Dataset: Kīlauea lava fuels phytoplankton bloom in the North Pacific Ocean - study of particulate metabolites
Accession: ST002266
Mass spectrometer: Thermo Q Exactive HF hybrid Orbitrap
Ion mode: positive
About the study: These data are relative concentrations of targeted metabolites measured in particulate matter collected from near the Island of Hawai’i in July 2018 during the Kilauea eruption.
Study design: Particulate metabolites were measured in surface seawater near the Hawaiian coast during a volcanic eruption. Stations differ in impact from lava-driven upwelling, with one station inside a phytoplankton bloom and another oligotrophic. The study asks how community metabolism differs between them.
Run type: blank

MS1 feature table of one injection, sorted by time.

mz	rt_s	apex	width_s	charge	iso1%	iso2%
144.9950	583	3.9e4	10	-	-	-
144.9707	583	3.8e4	4	-	-	-
138.9954	584	2.1e5	530	-	-	-
325.2009	584	6.2e4	3	-	-	-
282.2064	584	4.9e4	3	-	-	-
165.0678	584	7.5e4	414	-	-	-
237.0200	584	3.9e4	21	-	-	-
102.0916	585	7.4e4	3	-	-	-
141.9833	585	5.8e4	4	-	-	-
214.2531	585	7.8e4	4	-	-	-
99.0140	585	4.0e4	4	-	-	-
95.0496	585	1.6e5	3	-	-	-
90.0087	585	3.5e4	2	-	-	-
149.0597	586	1.0e5	5	-	-	-
337.1046	586	3.6e4	4	-	-	-
156.9906	586	1.8e5	3	-	-	-
102.0258	586	4.9e4	6	-	-	-
332.3159	586	4.3e4	3	-	-	-
131.0350	586	3.2e4	2	-	-	-
165.0911	586	3.2e4	10	-	-	-
112.5196	587	3.5e4	2	-	-	-
102.0419	587	7.8e4	7	-	-	-
101.7686	587	3.5e4	12	-	-	-
102.3008	587	3.3e4	14	-	-	-
122.5383	587	4.1e4	2	-	-	-
119.0856	587	3.2e4	9	-	-	-
94.5460	588	1.3e5	5	-	-	-
122.5577	588	4.0e4	10	-	-	-
111.0236	588	3.7e4	2	-	-	-
144.9707	588	3.6e4	2	-	-	-
95.0496	588	1.4e5	2	-	-	-
304.2846	588	1.2e5	3	1	18	-
141.9835	588	5.2e4	3	-	-	-
90.0089	588	4.7e4	5	-	-	-
156.9906	589	2.0e5	5	-	-	-
200.9912	589	5.3e4	7	-	-	-
188.5634	590	1.6e5	3	-	-	-
99.0139	590	3.2e4	4	-	-	-
209.0767	590	7.7e4	20	-	-	-
265.2162	591	4.0e4	3	-	-	-
291.2529	591	3.2e4	2	-	-	-
308.2795	591	3.2e4	2	-	-	-
141.9834	591	5.1e4	2	-	-	-
188.5634	591	1.9e5	4	-	-	-
99.0140	592	4.3e4	3	-	-	-
122.5382	592	4.0e4	2	-	-	-
209.1536	592	3.2e4	26	-	-	-
222.5804	593	5.5e4	3	-	-	-
141.9834	593	5.4e4	2	-	-	-
280.1908	593	2.1e5	3	1	18	-
102.0917	593	7.9e4	2	-	-	-
195.0316	593	5.5e4	230	-	-	-
179.1430	593	4.4e4	4	-	-	-
156.9906	594	1.9e5	3	-	-	-
95.0496	594	1.4e5	8	-	-	-
129.5551	594	8.6e4	11	-	-	-
99.0140	595	4.4e4	2	-	-	-
267.1720	595	4.0e4	3	-	-	-
156.9906	595	2.0e5	4	-	-	-
94.5460	595	1.0e5	7	-	-	-
266.8843	595	7.0e4	287	-	-	-
141.9835	595	4.6e4	3	-	-	-
111.0206	595	5.8e5	22	-	-	-
102.0412	596	9.5e4	4	-	-	-
122.5571	596	5.1e4	4	-	-	-
144.9948	596	4.5e4	5	-	-	-
139.0294	596	3.7e4	15	-	-	-
141.9835	596	5.1e4	3	-	-	-
200.2009	596	4.3e4	4	-	-	-
99.0140	596	4.0e4	6	-	-	-
101.7686	596	3.7e4	8	-	-	-
102.3009	596	3.4e4	11	-	-	-
188.5634	596	1.5e5	5	-	-	-
215.9800	597	2.6e5	217	-	-	-
173.9596	597	3.1e4	36	-	-	-
94.5460	597	1.1e5	6	-	-	-
102.0917	597	6.6e4	3	-	-	-
90.0088	597	3.2e4	15	-	-	-
184.0374	598	7.5e4	291	-	-	-
200.9913	599	4.5e4	21	-	-	-
129.5358	599	3.6e4	8	-	-	-
102.0916	599	6.9e4	2	-	-	-
94.5471	599	6.8e4	5	-	-	-
183.9449	600	3.6e4	110	-	-	-
181.0478	600	1.8e5	153	-	-	-
111.0236	600	3.3e4	4	-	-	-
274.0355	601	4.6e4	3	-	-	-
102.0411	601	9.7e4	8	-	-	-
122.5568	601	5.2e4	8	-	-	-
144.9935	601	4.8e4	5	-	-	-
110.0283	601	3.8e4	5	-	-	-
222.5801	602	5.2e4	2	-	-	-
222.5786	602	6.3e4	4	-	-	-
156.9906	602	1.7e5	2	-	-	-
119.0855	602	3.2e4	2	-	-	-
302.3054	603	2.0e5	4	1	25	-
315.1955	603	3.2e4	3	-	-	-
107.0495	603	3.7e4	18	-	-	-
147.9837	603	2.9e5	353	-	-	-
188.5634	604	1.7e5	3	-	-	-
141.9836	604	5.8e4	7	-	-	-
282.8567	604	3.7e4	80	-	-	-
106.0292	604	8.7e4	52	-	-	-
111.0234	604	3.6e4	4	-	-	-
156.9906	605	1.9e5	6	-	-	-
188.5634	605	1.6e5	2	-	-	-
150.0267	605	3.1e4	9	-	-	-
279.1592	605	1.1e5	3	1	31	-
224.9917	605	3.8e4	55	-	-	-
99.0140	606	4.7e4	5	-	-	-
94.5460	606	1.1e5	4	-	-	-
102.0917	606	6.8e4	11	-	-	-
197.0202	608	8.4e4	329	-	-	-
304.6903	609	3.7e4	7	-	-	-
133.5301	609	3.3e4	23	-	-	-
255.2318	609	5.5e4	3	-	-	-
111.0235	609	3.3e4	2	-	-	-
111.5221	610	5.3e4	21	-	-	-
99.0141	610	4.7e4	5	-	-	-
188.5634	610	1.8e5	5	-	-	-
276.9132	611	1.8e5	460	-	-	-
209.0767	611	8.7e4	4	-	-	-
90.0089	611	3.8e4	7	-	-	-
102.0274	611	7.7e4	4	-	-	-
95.0496	611	1.5e5	12	-	-	-
102.0420	611	8.4e4	17	-	-	-
122.5573	611	4.3e4	11	-	-	-
274.0897	612	3.9e4	11	-	-	-
258.2792	612	1.4e5	4	1	24	-
311.9048	612	5.7e4	207	-	-	-
278.9102	612	1.1e5	442	-	-	-
222.5801	612	5.5e4	2	-	-	-
342.1916	612	5.2e4	5	-	-	-
182.0270	612	3.3e4	45	-	-	-
188.5634	613	2.1e5	3	-	-	-
214.9832	613	3.6e4	49	-	-	-
102.0917	613	9.0e4	3	-	-	-
169.0088	613	6.6e4	24	-	-	-
95.0496	613	1.5e5	5	-	-	-
131.0351	613	4.6e4	32	-	-	-
188.5634	614	2.0e5	2	2	12	-
105.0451	614	8.2e4	127	-	-	-
141.9836	614	5.5e4	10	-	-	-
129.5358	614	3.8e4	17	-	-	-
102.3009	614	3.4e4	9	-	-	-
101.7686	614	3.3e4	18	-	-	-
142.0039	614	3.2e4	34	-	-	-
156.9906	615	1.9e5	2	-	-	-
165.0547	615	7.4e4	3	-	-	-
259.1694	615	7.0e4	3	-	-	-
203.1068	615	4.8e4	3	-	-	-
221.1173	616	3.0e5	2	1	17	-
188.5635	616	2.0e5	4	-	-	-
147.0441	616	1.3e5	3	-	-	-
219.6070	616	6.8e4	2	-	-	-
240.1202	616	5.1e4	3	-	-	-
144.9948	616	4.6e4	3	-	-	-
111.0233	616	3.4e4	5	-	-	-
119.0495	616	3.2e4	2	-	-	-
102.0917	616	7.1e4	3	-	-	-
222.5785	616	6.2e4	13	-	-	-
122.5381	616	3.3e4	2	-	-	-
399.2509	618	1.1e5	3	1	22	-
113.0359	618	8.8e4	108	-	-	-
141.9836	619	5.6e4	6	-	-	-
94.5460	619	1.2e5	7	-	-	-
156.9907	619	1.8e5	6	-	-	-
102.0258	619	6.7e4	14	-	-	-
322.2953	620	7.3e4	3	-	-	-
305.2688	620	5.3e4	3	-	-	-
261.2426	620	4.4e4	4	-	-	-
327.2507	620	3.7e4	4	-	-	-
95.0496	620	1.4e5	3	-	-	-
135.0442	621	3.4e4	51	-	-	-
122.5385	621	4.3e4	3	-	-	-
156.9907	622	2.3e5	2	-	-	-
188.5635	622	1.8e5	4	-	-	-
163.0754	622	1.2e5	3	-	-	-
99.0140	622	3.8e4	2	-	-	-
258.2429	622	3.2e4	9	-	-	-
169.0088	622	5.6e4	7	-	-	-
343.1542	622	4.4e4	3	-	-	-
111.0236	622	3.5e4	6	-	-	-
215.9800	622	3.0e5	69	-	-	-
317.9398	622	6.8e4	260	-	-	-
214.9862	622	6.4e4	54	-	-	-
141.9836	622	5.0e4	4	-	-	-
276.9889	622	4.0e4	45	-	-	-
95.0496	623	1.2e5	2	-	-	-
190.0582	623	4.1e4	8	-	-	-
95.0496	624	1.2e5	4	-	-	-
293.1748	624	1.0e5	3	-	-	-
111.5379	624	4.2e4	11	-	-	-
123.0406	624	4.5e5	178	-	-	-
94.5464	625	1.1e5	5	-	-	-
133.5301	625	3.2e4	9	-	-	-
92.5228	625	3.2e4	10	-	-	-
169.0087	625	5.5e4	2	-	-	-
271.2268	625	7.5e4	6	-	-	-
141.9835	625	5.9e4	7	-	-	-
